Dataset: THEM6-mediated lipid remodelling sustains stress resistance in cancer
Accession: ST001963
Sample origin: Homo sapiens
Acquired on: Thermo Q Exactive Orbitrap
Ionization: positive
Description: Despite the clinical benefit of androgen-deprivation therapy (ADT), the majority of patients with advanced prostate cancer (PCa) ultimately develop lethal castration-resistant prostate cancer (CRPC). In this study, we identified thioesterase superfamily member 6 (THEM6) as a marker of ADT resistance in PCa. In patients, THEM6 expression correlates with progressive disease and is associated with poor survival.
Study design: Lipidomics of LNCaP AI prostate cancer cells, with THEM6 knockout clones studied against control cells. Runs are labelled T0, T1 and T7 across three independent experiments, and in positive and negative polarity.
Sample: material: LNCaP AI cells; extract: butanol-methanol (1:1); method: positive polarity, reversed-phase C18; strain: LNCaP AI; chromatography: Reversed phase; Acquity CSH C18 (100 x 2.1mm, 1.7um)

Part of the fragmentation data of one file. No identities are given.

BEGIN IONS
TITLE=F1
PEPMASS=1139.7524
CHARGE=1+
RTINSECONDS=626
138.1542 20
150.1972 17
169.9092 18
249.2106 20
270.2207 21
313.2728 21
426.3142 26
549.4855 100
575.5030 86
577.5165 77
603.5337 69
1000.4306 20
END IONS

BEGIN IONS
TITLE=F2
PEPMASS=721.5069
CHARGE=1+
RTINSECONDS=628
50.9647 6
59.0607 100
184.0741 15
192.8105 8
242.9001 8
416.8538 8
644.3098 9
END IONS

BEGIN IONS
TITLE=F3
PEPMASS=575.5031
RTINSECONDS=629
54.0120 1
67.0544 2
81.0700 4
83.0854 3
95.0857 2
97.1012 2
113.1468 2
128.1521 2
135.1170 3
148.8438 2
184.0740 4
218.1616 2
296.6779 2
497.1881 2
575.5019 100
END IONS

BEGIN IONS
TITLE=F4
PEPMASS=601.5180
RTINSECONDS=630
81.0700 5
89.0599 4
133.0858 6
177.1115 3
346.2328 3
386.8365 4
404.8471 5
535.6039 3
541.4236 3
541.8533 3
601.5175 100
END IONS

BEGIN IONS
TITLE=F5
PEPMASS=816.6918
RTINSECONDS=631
86.0965 2
184.0735 100
185.0769 3
END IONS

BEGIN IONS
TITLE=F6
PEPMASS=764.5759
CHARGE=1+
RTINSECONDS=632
87.0581 4
102.1279 100
128.9259 4
142.9482 19
184.0735 11
368.7903 5
481.5288 5
625.5512 5
END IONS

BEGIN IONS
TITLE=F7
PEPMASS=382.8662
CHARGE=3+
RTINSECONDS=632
91.3749 2
142.9482 8
164.9302 69
244.8969 7
262.9070 16
266.8785 41
284.8891 100
346.8442 4
364.8568 6
382.8647 3
END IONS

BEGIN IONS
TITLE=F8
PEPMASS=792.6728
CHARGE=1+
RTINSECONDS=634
80.0727 4
127.9969 3
149.1074 3
241.7820 4
264.2685 100
282.2794 6
320.1960 4
612.3289 5
612.6119 4
630.6151 4
702.7391 4
744.2527 4
744.3963 5
763.1252 5
792.6686 14
END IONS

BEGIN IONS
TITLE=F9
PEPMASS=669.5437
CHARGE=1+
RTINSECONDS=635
56.0542 4
59.0495 5
169.9612 4
398.8196 6
596.0147 6
669.5427 100
END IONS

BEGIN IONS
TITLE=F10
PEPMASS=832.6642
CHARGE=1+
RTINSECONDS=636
138.8807 2
157.8715 2
184.0740 6
284.1198 2
832.6638 100
END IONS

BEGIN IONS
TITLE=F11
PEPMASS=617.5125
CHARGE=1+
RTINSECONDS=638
56.2821 23
65.7979 26
91.3740 100
94.4394 28
116.7689 30
126.9360 26
150.2388 31
177.6895 28
192.1762 29
213.3207 28
229.6101 29
END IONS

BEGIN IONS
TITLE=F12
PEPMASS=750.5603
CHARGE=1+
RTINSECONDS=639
88.1122 100
184.0740 3
END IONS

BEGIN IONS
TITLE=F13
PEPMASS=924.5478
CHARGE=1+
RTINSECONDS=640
76.8731 5
289.7766 8
495.7673 6
826.5695 100
END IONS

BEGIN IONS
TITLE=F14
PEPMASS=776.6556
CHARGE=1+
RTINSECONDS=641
184.0735 100
635.5892 5
776.6472 4
END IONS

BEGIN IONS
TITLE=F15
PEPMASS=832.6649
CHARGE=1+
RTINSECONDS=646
70.0867 9
87.9064 9
94.0363 7
184.0738 54
348.1580 9
349.0475 9
392.4285 8
489.8021 9
609.2161 9
832.6609 100
END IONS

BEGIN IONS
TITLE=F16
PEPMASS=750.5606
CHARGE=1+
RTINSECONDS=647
88.1122 100
END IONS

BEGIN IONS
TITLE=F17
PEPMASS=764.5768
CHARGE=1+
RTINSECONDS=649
102.1278 100
148.1027 4
248.8541 4
606.5989 4
END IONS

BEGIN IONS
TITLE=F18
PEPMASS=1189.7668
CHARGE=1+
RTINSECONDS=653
130.0565 3
254.9102 4
256.9582 5
274.9692 100
339.2901 34
343.8076 3
577.5200 80
613.1623 3
613.2465 31
824.8787 4
851.4765 21
1084.6569 4
1189.7531 6
END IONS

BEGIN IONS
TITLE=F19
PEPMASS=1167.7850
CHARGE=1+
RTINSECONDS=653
81.0701 4
83.0855 4
95.0856 11
97.1018 4
123.1168 3
265.2518 5
339.2897 100
571.2580 3
577.5196 89
615.1646 3
845.2142 3
952.2049 3
1063.7673 3
END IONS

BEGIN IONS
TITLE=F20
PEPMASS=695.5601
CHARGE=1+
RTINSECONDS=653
82.9999 7
91.0097 7
96.9556 7
102.1281 15
162.9897 7
332.7394 8
695.5581 100
END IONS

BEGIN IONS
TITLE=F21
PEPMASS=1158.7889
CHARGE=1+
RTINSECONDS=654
539.4869 4
678.7223 4
692.4874 4
698.1102 3
792.6329 4
996.7276 4
1140.0472 4
1158.7888 100
END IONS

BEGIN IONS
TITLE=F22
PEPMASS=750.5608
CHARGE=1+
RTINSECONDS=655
88.1122 100
411.1690 2
732.2744 2
END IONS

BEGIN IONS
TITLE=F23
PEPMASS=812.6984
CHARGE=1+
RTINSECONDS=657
64.0070 14
72.9719 12
88.1122 20
93.0945 14
172.1236 15
182.9544 15
183.0084 13
184.0733 100
275.9657 16
343.8676 15
632.6312 94
650.6367 18
END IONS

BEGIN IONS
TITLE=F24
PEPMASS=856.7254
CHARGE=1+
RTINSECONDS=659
110.9751 5
184.0733 66
282.2788 8
300.2889 10
320.3864 5
398.3257 5
676.6599 100
694.6633 19
841.5526 6
END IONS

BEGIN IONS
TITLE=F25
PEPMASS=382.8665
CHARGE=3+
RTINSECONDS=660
142.9483 8
164.9302 66
244.8968 7
262.9074 19
266.8783 44
284.8890 100
346.8425 4
364.8549 7
END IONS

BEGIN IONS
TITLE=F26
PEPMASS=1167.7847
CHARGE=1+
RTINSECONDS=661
81.0699 3
95.0857 6
97.1014 3
109.1013 4
239.2361 3
265.2534 6
339.2891 14
577.5195 100
603.5331 5
END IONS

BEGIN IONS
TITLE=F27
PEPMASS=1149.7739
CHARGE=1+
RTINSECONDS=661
81.0037 2
81.0700 3
83.0858 3
95.0858 10
109.1012 3
130.8963 2
169.0513 2
239.2381 3
316.1470 2
339.2897 9
454.9733 3
577.5197 100
END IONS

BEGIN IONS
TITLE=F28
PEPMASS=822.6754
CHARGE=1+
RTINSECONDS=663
184.0736 100
754.6824 2
822.6653 11
END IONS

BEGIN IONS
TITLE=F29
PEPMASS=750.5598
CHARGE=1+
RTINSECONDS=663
88.1122 100
END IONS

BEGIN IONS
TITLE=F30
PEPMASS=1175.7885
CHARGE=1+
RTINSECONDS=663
95.0853 4
265.2528 8
339.2891 9
342.9750 5
390.8989 5
478.8537 6
498.4408 5
603.5355 100
782.7723 6
875.0076 5
1152.6552 6
END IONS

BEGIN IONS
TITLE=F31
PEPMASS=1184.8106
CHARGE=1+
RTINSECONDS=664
81.9468 9
132.9614 12
189.1529 10
254.2617 11
286.0745 14
289.2789 11
397.9186 11
577.5179 100
868.0490 12
END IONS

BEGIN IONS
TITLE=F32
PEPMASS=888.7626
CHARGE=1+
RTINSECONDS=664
66.9464 79
112.0864 81
167.8462 91
169.0737 78
368.0780 94
465.9181 92
518.6180 100
END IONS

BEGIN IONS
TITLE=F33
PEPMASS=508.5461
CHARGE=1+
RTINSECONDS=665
94.9720 2
162.8908 2
367.3212 3
508.5457 100
END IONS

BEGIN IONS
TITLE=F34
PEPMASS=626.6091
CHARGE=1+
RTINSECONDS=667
284.9416 100
370.0559 94
529.4706 88
548.6716 90
END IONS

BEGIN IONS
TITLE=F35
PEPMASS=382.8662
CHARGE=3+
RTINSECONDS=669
142.9480 8
164.9301 61
244.8971 6
262.9068 19
266.8784 43
284.8889 100
346.8452 4
364.8551 6
382.8659 3
END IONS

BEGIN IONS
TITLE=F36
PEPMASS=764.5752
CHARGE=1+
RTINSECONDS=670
88.1123 5
91.0214 4
96.1093 4
96.1303 4
102.1278 100
130.8895 4
218.9380 5
247.0106 4
459.7005 5
496.6574 5
539.5820 5
END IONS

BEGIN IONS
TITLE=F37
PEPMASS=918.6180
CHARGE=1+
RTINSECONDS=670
177.8128 8
202.1431 8
313.0781 8
433.3328 9
780.5839 9
831.5873 100
918.6188 11
END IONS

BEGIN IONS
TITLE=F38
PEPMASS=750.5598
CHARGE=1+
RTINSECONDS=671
88.1122 100
709.3755 9
END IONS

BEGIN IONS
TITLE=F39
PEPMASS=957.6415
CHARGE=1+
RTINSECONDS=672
86.0965 12
108.0234 7
144.9185 7
173.8488 7
259.9374 7
368.2242 9
417.4354 8
607.3818 10
654.6120 46
721.3851 9
778.6128 100
837.6769 73
END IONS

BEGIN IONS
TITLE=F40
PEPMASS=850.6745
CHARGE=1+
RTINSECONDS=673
152.1110 2
176.1759 2
262.8441 2
535.4717 2
548.0634 2
574.1771 2
850.6746 100
END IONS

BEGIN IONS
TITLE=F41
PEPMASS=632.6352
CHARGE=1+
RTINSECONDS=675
67.0546 4
69.0700 5
83.0857 5
95.0857 6
97.1014 3
135.1173 4
147.1614 3
264.2685 6
392.3887 39
542.1188 4
614.5329 5
614.6237 100
632.6402 61
END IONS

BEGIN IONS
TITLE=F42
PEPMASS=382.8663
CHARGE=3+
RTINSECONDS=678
91.3671 2
142.9482 9
164.9301 69
244.8962 6
262.9070 17
266.8783 45
284.8889 100
346.8431 3
364.8553 5
382.8644 3
END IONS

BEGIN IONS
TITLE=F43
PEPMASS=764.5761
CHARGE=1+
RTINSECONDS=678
54.9621 4
59.0494 3
102.1279 100
245.7282 4
457.9268 5
596.7532 4
END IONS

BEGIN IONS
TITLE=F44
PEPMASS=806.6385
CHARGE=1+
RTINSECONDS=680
58.0553 5
73.1047 6
93.8623 6
122.8793 5
152.1474 6
195.0364 100
264.2687 27
461.7678 7
516.4047 8
589.9125 6
612.6079 13
764.3141 6
END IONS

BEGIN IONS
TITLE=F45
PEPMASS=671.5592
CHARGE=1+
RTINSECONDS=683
144.4591 10
201.5950 7
541.7945 8
671.5517 100
END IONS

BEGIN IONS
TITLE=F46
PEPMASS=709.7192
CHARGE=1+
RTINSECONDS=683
66.9682 2
88.1122 100
264.2657 2
365.1831 2
664.4452 3
END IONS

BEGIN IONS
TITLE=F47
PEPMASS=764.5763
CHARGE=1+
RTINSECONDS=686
55.4670 5
58.7681 4
96.6548 4
102.1279 100
150.3704 5
152.5721 5
294.9781 5
480.2149 5
END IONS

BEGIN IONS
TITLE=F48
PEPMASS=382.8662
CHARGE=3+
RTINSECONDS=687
142.9482 11
164.9301 65
244.8958 7
262.9070 17
266.8782 42
284.8889 100
346.8449 4
364.8565 5
382.8665 3
END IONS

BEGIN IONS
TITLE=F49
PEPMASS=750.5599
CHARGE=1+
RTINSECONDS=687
88.1122 100
END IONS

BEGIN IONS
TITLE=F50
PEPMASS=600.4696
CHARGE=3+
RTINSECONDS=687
133.0860 18
164.9303 2
177.1121 12
190.5591 2
248.9917 2
255.0636 2
270.3821 2
284.8901 5
307.4247 2
315.2961 3
386.8350 30
404.8473 100
413.6511 3
415.2547 31
600.4722 12
1019.4143 4
END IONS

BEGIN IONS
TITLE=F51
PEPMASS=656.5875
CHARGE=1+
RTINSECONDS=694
51.0510 4
56.0570 3
60.0716 3
81.0702 5
82.0285 4
128.9854 4
235.7279 4
323.1010 4
328.0612 5
355.2831 7
383.3154 100
433.4222 5
505.8017 5
513.8887 5
551.5023 32
608.7494 4
END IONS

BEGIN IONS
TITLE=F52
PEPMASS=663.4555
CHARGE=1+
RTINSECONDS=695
266.2830 5
278.2848 35
279.2869 6
315.8683 4
439.2027 14
455.4819 3
468.2156 3
495.2657 100
498.5103 4
551.3283 84
607.3949 43
663.4515 7
END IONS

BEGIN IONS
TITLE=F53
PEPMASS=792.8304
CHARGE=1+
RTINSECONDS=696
60.3305 4
68.8569 4
77.4467 4
88.1122 100
148.4121 4
179.6174 4
194.1783 4
202.6979 4
705.7136 17
END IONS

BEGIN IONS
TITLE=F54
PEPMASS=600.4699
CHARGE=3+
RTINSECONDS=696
133.0857 15
177.1118 11
216.4598 2
221.1409 3
226.3686 2
284.8883 5
362.1693 3
386.8370 29
387.8263 3
404.8474 100
415.2539 36
600.4691 4
624.3520 3
1627.1265 4
END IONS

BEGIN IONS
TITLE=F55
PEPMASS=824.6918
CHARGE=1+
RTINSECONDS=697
184.0734 100
221.8513 4
278.2528 3
541.1418 4
END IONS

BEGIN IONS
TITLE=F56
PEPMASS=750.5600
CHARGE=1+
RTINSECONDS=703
88.1122 100
END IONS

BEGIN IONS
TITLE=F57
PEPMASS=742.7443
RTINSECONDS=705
59.0495 11
73.9045 9
103.0106 9
128.8884 9
178.8224 10
328.7200 9
345.0438 8
510.7673 42
528.7803 100
546.7906 76
728.4321 10
END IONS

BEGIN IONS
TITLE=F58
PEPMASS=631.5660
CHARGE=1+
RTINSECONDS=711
133.9489 6
143.0166 7
145.9012 5
467.1384 6
631.5646 100
END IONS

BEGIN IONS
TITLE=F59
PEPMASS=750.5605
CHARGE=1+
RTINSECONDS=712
88.1122 100
91.3745 5
END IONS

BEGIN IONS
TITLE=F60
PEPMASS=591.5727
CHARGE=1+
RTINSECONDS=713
57.0339 56
57.0702 85
69.0701 58
71.0858 75
83.0855 53
85.1012 68
87.0923 58
126.1214 51
360.3300 56
381.6989 49
535.1470 70
591.5739 100
END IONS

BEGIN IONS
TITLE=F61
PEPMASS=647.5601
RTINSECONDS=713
57.0704 4
141.0757 3
162.2113 3
325.7444 3
347.1762 5
412.9487 4
441.2919 17
459.7338 3
525.3835 3
647.5594 100
END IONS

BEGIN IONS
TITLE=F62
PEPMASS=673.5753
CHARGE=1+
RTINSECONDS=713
59.0494 8
60.0215 5
155.0845 6
209.0261 7
283.1514 13
644.2005 7
673.5735 100
END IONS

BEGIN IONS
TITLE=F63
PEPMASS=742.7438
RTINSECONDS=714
150.8386 9
249.1020 10
408.8202 9
426.8224 10
510.7672 45
528.7792 100
546.7881 51
638.0868 10
END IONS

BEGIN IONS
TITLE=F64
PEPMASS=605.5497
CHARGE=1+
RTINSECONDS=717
184.7820 2
198.7725 2
217.1481 2
579.1005 2
605.5489 100
END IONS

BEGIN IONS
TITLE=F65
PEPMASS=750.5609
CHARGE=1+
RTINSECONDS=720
88.1123 100
356.8029 2
END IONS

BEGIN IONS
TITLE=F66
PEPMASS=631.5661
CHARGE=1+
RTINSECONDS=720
65.9549 5
67.0512 5
93.1041 6
123.1066 6
306.2692 7
319.0900 6
350.2704 7
471.0062 6
631.5646 100
END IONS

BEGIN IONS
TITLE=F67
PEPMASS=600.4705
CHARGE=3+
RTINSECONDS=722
133.0856 13
164.9295 3
176.0654 2
177.1122 9
283.4101 2
284.8891 4
368.8256 3
371.2334 2
386.8382 33
404.8474 100
415.2547 23
502.8249 3
600.4737 10
762.7693 2
800.7183 3
1454.3940 4
END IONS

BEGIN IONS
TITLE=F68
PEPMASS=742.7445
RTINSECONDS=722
106.9471 10
265.2599 11
298.2698 11
510.7675 52
528.7783 100
540.2047 12
546.7885 68
END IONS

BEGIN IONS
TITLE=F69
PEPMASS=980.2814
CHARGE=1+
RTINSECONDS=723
69.0682 12
73.0469 16
149.0449 16
164.8546 13
225.0425 17
239.0952 26
281.0515 16
285.0122 15
290.3609 12
299.0621 100
344.3195 13
355.0694 71
359.0285 66
415.0354 15
429.0886 48
697.4574 15
906.0475 18
END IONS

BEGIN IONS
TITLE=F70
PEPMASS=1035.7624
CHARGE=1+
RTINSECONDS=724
97.9438 12
121.1230 9
326.0449 11
425.8575 12
459.2511 100
477.2787 12
599.4985 18
802.7023 16
END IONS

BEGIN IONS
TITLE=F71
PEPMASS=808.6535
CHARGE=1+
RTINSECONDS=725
195.0363 100
264.2691 22
384.0274 6
453.3532 6
480.1415 6
614.6249 39
END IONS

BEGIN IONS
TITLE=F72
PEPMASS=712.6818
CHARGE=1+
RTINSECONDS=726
60.0449 21
78.9115 17
95.0091 20
238.0793 19
310.3112 25
449.1077 23
694.6652 100
END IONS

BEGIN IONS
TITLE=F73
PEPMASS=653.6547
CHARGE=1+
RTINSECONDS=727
53.9796 5
68.0336 6
101.9868 6
112.1099 6
119.0952 6
188.8860 7
198.9875 7
232.9524 7
264.2685 36
265.2719 100
266.2752 48
635.6494 12
END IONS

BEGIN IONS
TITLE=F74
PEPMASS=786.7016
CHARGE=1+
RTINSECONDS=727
59.0496 5
88.1122 100
184.0739 31
187.8473 5
346.7649 5
414.2217 6
430.7786 5
745.5842 8
END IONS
